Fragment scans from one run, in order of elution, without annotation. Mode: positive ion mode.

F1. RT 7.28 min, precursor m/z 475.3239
85.105: 28
89.064: 131
102.074: 30
103.043: 24
133.091: 114
144.084: 24
154.093: 27
177.119: 67
207.064: 26
251.088: 29
277.106: 37
289.170: 29
333.200: 39
472.315: 276
472.816: 175
473.363: 593
473.821: 29
475.323: 999

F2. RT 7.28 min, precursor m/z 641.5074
71.089: 71
85.105: 121
89.064: 561
111.120: 81
117.095: 78
133.091: 999
163.081: 97
175.103: 60
177.119: 470
178.124: 59
221.148: 100
339.233: 174
357.245: 445
358.246: 68
375.257: 186
639.429: 635
639.508: 95
641.510: 62

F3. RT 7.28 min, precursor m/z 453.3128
71.089: 52
73.030: 34
85.105: 45
87.049: 45
89.064: 184
103.043: 45
133.092: 170
134.095: 39
177.119: 73
195.069: 32
207.061: 48
251.088: 71
277.110: 46
333.202: 29
450.300: 497
450.803: 385
451.307: 146
453.310: 999

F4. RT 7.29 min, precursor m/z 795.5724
133.091: 10
792.625: 6
793.558: 6
795.573: 999

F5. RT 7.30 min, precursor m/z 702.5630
85.105: 104
89.063: 426
103.042: 55
113.136: 76
117.095: 96
127.153: 56
133.091: 999
134.094: 76
177.119: 523
183.218: 56
221.147: 152
265.174: 67
271.273: 78
315.303: 117
503.326: 89
685.534: 287
686.538: 93
702.562: 428

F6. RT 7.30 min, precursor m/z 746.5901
85.105: 134
89.063: 451
103.043: 105
113.137: 80
117.096: 92
127.153: 83
133.091: 999
134.095: 101
175.101: 74
177.119: 596
183.219: 90
221.147: 184
265.174: 73
271.273: 88
315.302: 135
729.563: 243
730.567: 116
746.591: 700

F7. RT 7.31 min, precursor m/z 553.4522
71.089: 81
85.105: 130
89.064: 827
113.137: 65
117.097: 58
127.152: 57
133.091: 999
134.095: 102
144.084: 85
177.119: 420
178.122: 71
184.079: 72
221.147: 111
289.173: 91
327.216: 86
333.203: 63
371.242: 88
551.376: 837

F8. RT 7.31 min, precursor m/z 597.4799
71.088: 103
85.105: 164
87.047: 58
89.063: 579
99.122: 63
113.137: 47
117.096: 68
133.091: 999
134.095: 64
149.066: 115
177.119: 382
221.147: 121
265.265: 51
279.240: 75
283.276: 79
381.108: 63
415.270: 61
595.402: 348

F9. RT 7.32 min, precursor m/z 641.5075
71.090: 80
85.105: 149
87.048: 55
89.063: 540
99.120: 51
113.135: 49
117.095: 47
133.091: 999
134.094: 80
177.119: 336
178.120: 41
183.218: 62
221.146: 86
271.273: 42
315.301: 48
459.297: 62
639.431: 130

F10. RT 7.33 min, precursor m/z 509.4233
71.089: 111
85.105: 228
86.102: 75
89.063: 970
99.121: 83
104.111: 388
125.004: 119
133.091: 999
134.095: 106
177.119: 413
184.080: 480
283.184: 94
289.172: 137
333.199: 174
375.211: 71
377.228: 97
507.296: 83
507.346: 625

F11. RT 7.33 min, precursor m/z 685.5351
85.105: 137
87.048: 62
89.064: 648
111.121: 51
113.138: 94
117.095: 72
127.152: 50
133.091: 999
134.094: 66
177.118: 445
178.122: 51
183.216: 87
221.146: 125
227.244: 59
271.271: 89
315.302: 53
682.432: 65
683.451: 106

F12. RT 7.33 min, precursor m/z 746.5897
85.105: 94
89.064: 426
99.121: 65
111.122: 50
113.136: 66
117.096: 98
127.153: 91
133.091: 999
177.119: 518
183.218: 136
221.145: 144
227.246: 61
265.173: 64
271.274: 76
315.300: 112
729.564: 260
730.568: 98
746.589: 501

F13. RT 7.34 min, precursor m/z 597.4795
71.089: 92
85.105: 166
87.048: 64
89.064: 698
111.121: 46
113.136: 47
117.094: 64
127.153: 69
133.091: 999
134.093: 75
177.118: 455
183.216: 58
221.145: 63
227.245: 52
315.305: 41
595.402: 81
597.482: 44

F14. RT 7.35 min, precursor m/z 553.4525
71.089: 115
85.105: 198
87.049: 52
89.064: 745
99.122: 45
113.137: 53
117.096: 63
133.091: 999
134.096: 62
177.119: 375
221.147: 56
327.214: 77
371.244: 94
384.258: 50
551.376: 134

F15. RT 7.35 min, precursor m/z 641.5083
71.091: 55
85.105: 144
89.063: 647
111.122: 50
113.137: 55
117.095: 51
127.154: 74
133.091: 999
134.094: 59
177.118: 455
183.219: 102
221.147: 82
227.245: 55
271.272: 45
315.300: 41
340.229: 43
639.430: 71
641.506: 43

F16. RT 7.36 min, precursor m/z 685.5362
85.105: 108
89.064: 545
99.122: 46
111.122: 45
113.137: 57
117.096: 72
127.154: 61
131.076: 60
133.091: 999
134.095: 66
177.119: 508
183.217: 170
221.148: 98
271.273: 45
362.246: 51
450.300: 44
683.455: 66
685.534: 43

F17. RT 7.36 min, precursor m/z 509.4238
71.089: 195
85.105: 133
86.101: 80
87.047: 75
89.064: 999
104.111: 301
111.122: 61
125.004: 180
133.091: 959
134.093: 81
177.120: 468
181.035: 63
184.080: 432
289.173: 94
327.213: 114
333.200: 105
377.229: 72
507.349: 222

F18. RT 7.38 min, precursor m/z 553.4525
71.090: 142
85.105: 167
87.048: 70
89.064: 802
113.136: 57
127.153: 50
131.076: 40
133.091: 999
134.095: 90
177.119: 464
183.219: 90
283.185: 65
318.216: 66
327.212: 42
371.243: 62
509.424: 40
551.377: 80

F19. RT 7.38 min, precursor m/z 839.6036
89.063: 7
133.091: 11
177.119: 5
835.653: 6
836.653: 6
837.588: 5
839.604: 999

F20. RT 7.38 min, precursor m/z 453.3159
80.058: 60
85.105: 74
89.064: 251
102.071: 75
124.086: 67
133.091: 268
177.118: 121
207.064: 60
233.077: 43
251.087: 61
277.106: 86
296.206: 53
428.286: 62
428.792: 56
450.303: 887
450.805: 679
451.309: 175
453.311: 999

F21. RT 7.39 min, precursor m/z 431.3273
89.064: 104
133.091: 100
165.098: 124
207.063: 47
251.088: 79
277.104: 53
406.278: 42
428.287: 379
428.790: 339
429.336: 999

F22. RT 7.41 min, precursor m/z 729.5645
85.105: 116
87.048: 61
89.064: 636
99.121: 52
113.136: 93
117.095: 94
127.153: 89
131.076: 51
133.091: 999
134.095: 61
175.102: 61
177.119: 495
183.218: 176
221.146: 114
227.246: 66
271.275: 88
315.301: 75
729.562: 49

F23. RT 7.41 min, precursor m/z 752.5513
751.548: 999
752.551: 387

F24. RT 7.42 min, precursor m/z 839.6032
89.065: 6
133.091: 10
177.119: 6
835.650: 5
836.654: 8
839.603: 999

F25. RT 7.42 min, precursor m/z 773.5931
85.105: 95
87.048: 61
89.064: 460
117.095: 127
127.154: 72
131.076: 49
133.091: 999
134.096: 73
175.103: 67
177.119: 535
178.123: 49
183.218: 184
221.146: 117
227.244: 71
265.174: 50
271.274: 78
315.302: 72
773.598: 51

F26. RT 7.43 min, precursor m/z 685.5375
71.090: 77
85.105: 124
87.049: 65
89.064: 636
99.121: 48
113.137: 59
117.096: 110
127.153: 72
131.076: 47
133.091: 999
134.095: 61
175.102: 58
177.119: 440
183.218: 128
221.148: 97
227.245: 47
271.274: 55
315.300: 44

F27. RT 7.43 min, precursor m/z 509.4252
71.089: 75
85.106: 291
89.064: 829
111.121: 60
113.137: 64
133.092: 999
134.096: 76
177.119: 397
183.219: 72
184.083: 71
221.145: 76
274.190: 84
283.188: 107
296.206: 76
318.223: 57
327.216: 118
333.204: 59
362.248: 95

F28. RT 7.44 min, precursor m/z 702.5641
85.105: 116
89.064: 507
103.044: 79
113.137: 68
117.095: 99
127.154: 85
133.091: 999
134.095: 60
177.119: 542
183.218: 189
221.147: 113
227.246: 74
271.275: 117
315.303: 99
503.328: 96
685.539: 258
686.541: 99
702.565: 401

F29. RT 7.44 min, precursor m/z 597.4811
71.089: 81
85.105: 135
87.048: 49
89.064: 713
99.121: 54
113.137: 50
117.096: 55
127.153: 68
133.091: 999
134.094: 76
177.119: 410
183.218: 115
221.148: 74
318.218: 50
340.234: 55
362.248: 103
384.264: 49
415.273: 65

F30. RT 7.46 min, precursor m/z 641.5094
71.090: 58
85.106: 125
87.049: 51
89.064: 633
113.137: 63
117.096: 79
127.153: 76
133.091: 999
134.095: 90
177.119: 409
178.122: 45
183.217: 162
221.147: 74
271.275: 48
325.211: 260
337.118: 205
338.124: 45
340.233: 70

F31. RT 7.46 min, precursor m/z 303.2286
71.017: 331
89.027: 999
90.032: 63
99.013: 90
145.092: 161

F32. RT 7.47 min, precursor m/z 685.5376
71.089: 50
85.105: 114
87.048: 56
89.064: 535
99.121: 53
113.137: 72
117.095: 61
127.153: 65
133.091: 999
134.094: 62
177.119: 426
183.219: 168
221.148: 84
227.246: 52
271.275: 52
362.247: 56
384.262: 54
472.318: 46

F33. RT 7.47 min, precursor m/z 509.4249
71.090: 105
85.105: 223
89.064: 979
90.066: 57
113.137: 52
117.095: 51
127.154: 47
133.091: 999
134.092: 70
177.119: 414
183.219: 74
274.192: 49
283.186: 80
296.205: 516
296.707: 156
297.207: 52
327.215: 100
341.319: 233

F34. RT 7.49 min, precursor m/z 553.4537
71.090: 63
85.105: 137
89.064: 725
90.068: 47
99.121: 60
113.137: 42
117.095: 45
127.153: 57
133.091: 999
134.095: 45
177.119: 338
183.218: 101
221.148: 46
318.219: 48
327.215: 48
340.234: 586
340.736: 220
371.241: 58

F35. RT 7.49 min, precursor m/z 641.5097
71.089: 59
85.106: 164
87.048: 57
89.064: 576
111.122: 44
113.137: 85
117.097: 79
127.153: 75
133.092: 999
134.095: 62
177.119: 445
183.218: 134
221.148: 65
325.212: 93
337.119: 75
428.289: 355
428.791: 149
459.298: 44

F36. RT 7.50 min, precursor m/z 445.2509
179.075: 42
315.110: 45
389.186: 61
443.353: 999
445.251: 137

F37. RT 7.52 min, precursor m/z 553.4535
71.089: 85
85.105: 195
89.064: 836
99.121: 50
117.097: 69
127.154: 47
133.091: 999
134.094: 71
177.119: 391
183.218: 146
221.147: 61
227.246: 42
296.206: 59
327.213: 54
340.233: 215
340.736: 100
371.243: 62

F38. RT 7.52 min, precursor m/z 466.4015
71.090: 103
85.105: 239
89.064: 999
90.068: 52
133.091: 771
134.094: 71
153.001: 98
161.071: 80
162.986: 78
177.120: 274
180.997: 488
188.078: 57
195.131: 74
199.007: 86
237.060: 48
239.159: 79
252.177: 211
283.188: 106

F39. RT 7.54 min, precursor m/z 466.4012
71.089: 132
85.105: 276
89.064: 999
90.068: 56
133.091: 975
134.095: 58
153.000: 70
161.072: 72
162.985: 66
177.119: 305
180.997: 359
183.217: 56
195.129: 52
199.008: 106
239.159: 80
252.177: 221
283.186: 110

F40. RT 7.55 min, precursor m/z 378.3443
71.090: 202
85.106: 238
89.064: 999
90.066: 46
95.089: 48
105.074: 42
107.074: 50
133.091: 609
134.094: 108
145.105: 81
147.122: 50
151.105: 114
157.109: 41
173.140: 48
177.118: 90
195.131: 292
230.162: 61

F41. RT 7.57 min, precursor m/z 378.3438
71.089: 215
85.105: 287
89.064: 999
107.075: 107
131.090: 53
133.091: 679
134.094: 52
145.108: 84
151.103: 212
159.123: 60
177.120: 117
195.130: 378

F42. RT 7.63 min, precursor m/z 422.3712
71.090: 114
85.104: 221
89.063: 999
90.067: 41
133.091: 758
134.094: 43
134.989: 43
151.102: 82
153.001: 398
162.985: 241
177.119: 115
180.996: 792
181.997: 42
183.218: 49
195.133: 82
199.005: 109
239.157: 209

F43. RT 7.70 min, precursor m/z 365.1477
243.116: 73
251.088: 55
317.188: 137
335.200: 177
336.207: 50
362.747: 66
365.150: 999

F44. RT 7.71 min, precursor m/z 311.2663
105.037: 399
149.065: 999
303.194: 105
311.267: 340

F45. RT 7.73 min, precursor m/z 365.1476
135.124: 59
145.104: 39
243.105: 65
251.054: 31
271.252: 61
335.199: 77
365.148: 999

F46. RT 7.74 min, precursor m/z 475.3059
107.090: 54
123.012: 346
141.023: 999
142.023: 63
159.035: 687
169.019: 972
170.020: 93
187.030: 967
188.035: 121
197.016: 81
197.086: 94
215.027: 364
216.034: 60
225.082: 114
243.095: 101
271.094: 59
472.345: 76
473.342: 86

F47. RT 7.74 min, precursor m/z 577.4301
397.359: 202
398.363: 62
575.432: 999
577.438: 61

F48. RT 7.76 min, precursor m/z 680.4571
89.063: 42
133.090: 68
144.083: 31
166.096: 29
177.118: 42
333.198: 25
337.115: 144
338.118: 31
365.147: 311
366.152: 68
677.503: 489
677.951: 21
678.506: 197
680.456: 999

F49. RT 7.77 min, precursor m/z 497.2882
85.104: 31
89.063: 55
98.988: 50
133.091: 108
149.062: 28
155.015: 176
173.027: 27
177.119: 41
283.182: 50
293.145: 29
368.222: 32
395.216: 51
423.218: 26
441.220: 127
441.331: 31
442.227: 29
495.367: 100
497.289: 999

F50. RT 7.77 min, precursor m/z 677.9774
89.063: 114
133.091: 193
144.082: 83
166.094: 64
177.117: 127
188.109: 41
221.146: 52
337.116: 513
338.119: 96
365.148: 999
366.150: 192
377.228: 51
675.480: 45

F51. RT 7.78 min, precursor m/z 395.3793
81.074: 196
95.089: 257
105.074: 224
109.105: 218
119.090: 189
121.105: 159
131.090: 304
133.105: 515
135.121: 169
145.106: 986
147.121: 575
157.106: 290
159.122: 999
161.138: 201
173.138: 349
199.155: 269
213.169: 180
395.380: 891

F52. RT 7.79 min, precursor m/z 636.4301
89.063: 55
133.090: 63
144.082: 26
177.118: 40
325.210: 37
333.199: 25
337.114: 42
633.476: 535
633.924: 23
634.478: 244
636.428: 999

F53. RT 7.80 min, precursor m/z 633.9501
85.105: 130
89.063: 492
124.085: 132
133.090: 999
144.083: 373
146.099: 115
166.095: 255
177.117: 572
188.109: 161
221.147: 134
289.170: 105
325.208: 126
333.200: 261
337.115: 100
377.226: 179
631.271: 99
631.454: 243
632.441: 101

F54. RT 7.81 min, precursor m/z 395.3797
81.073: 199
95.089: 313
105.073: 237
107.089: 201
109.104: 184
119.089: 157
123.121: 169
131.090: 280
133.105: 525
145.106: 999
147.121: 537
157.107: 270
159.122: 938
161.137: 165
173.138: 284
199.154: 157
213.171: 195
395.380: 719

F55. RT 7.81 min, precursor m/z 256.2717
81.072: 27
88.079: 117
102.094: 89
116.112: 22
130.125: 20
144.143: 34
256.271: 999

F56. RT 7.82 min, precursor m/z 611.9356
89.063: 667
117.094: 86
124.084: 106
133.090: 999
144.081: 340
166.095: 181
177.118: 572
188.111: 130
221.146: 166
289.173: 92
333.199: 237
375.208: 99
377.229: 195
395.379: 118
419.241: 88
421.255: 94
609.363: 155
610.370: 86

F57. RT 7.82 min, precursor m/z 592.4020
133.090: 57
177.118: 37
589.448: 895
590.451: 365
592.400: 999

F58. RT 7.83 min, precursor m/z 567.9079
85.105: 141
89.063: 825
102.073: 93
117.096: 88
124.084: 91
133.090: 999
134.093: 105
144.082: 277
166.095: 199
177.117: 596
188.111: 123
221.146: 214
283.183: 69
289.169: 124
333.200: 301
377.226: 235
419.237: 77
565.394: 75

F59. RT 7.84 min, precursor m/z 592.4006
133.091: 49
589.448: 999
590.451: 408
592.400: 540

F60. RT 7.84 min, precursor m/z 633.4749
89.063: 11
133.090: 14
144.083: 6
177.113: 6
631.434: 11
633.475: 999

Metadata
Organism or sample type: Homo sapiens
MS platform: maXis
Preparation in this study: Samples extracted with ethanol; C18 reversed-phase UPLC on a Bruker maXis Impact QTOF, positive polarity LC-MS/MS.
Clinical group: healthy late preterm infant
Material: feces
Method: C18 RP-UPLC maXis Impact positive mode
Tags: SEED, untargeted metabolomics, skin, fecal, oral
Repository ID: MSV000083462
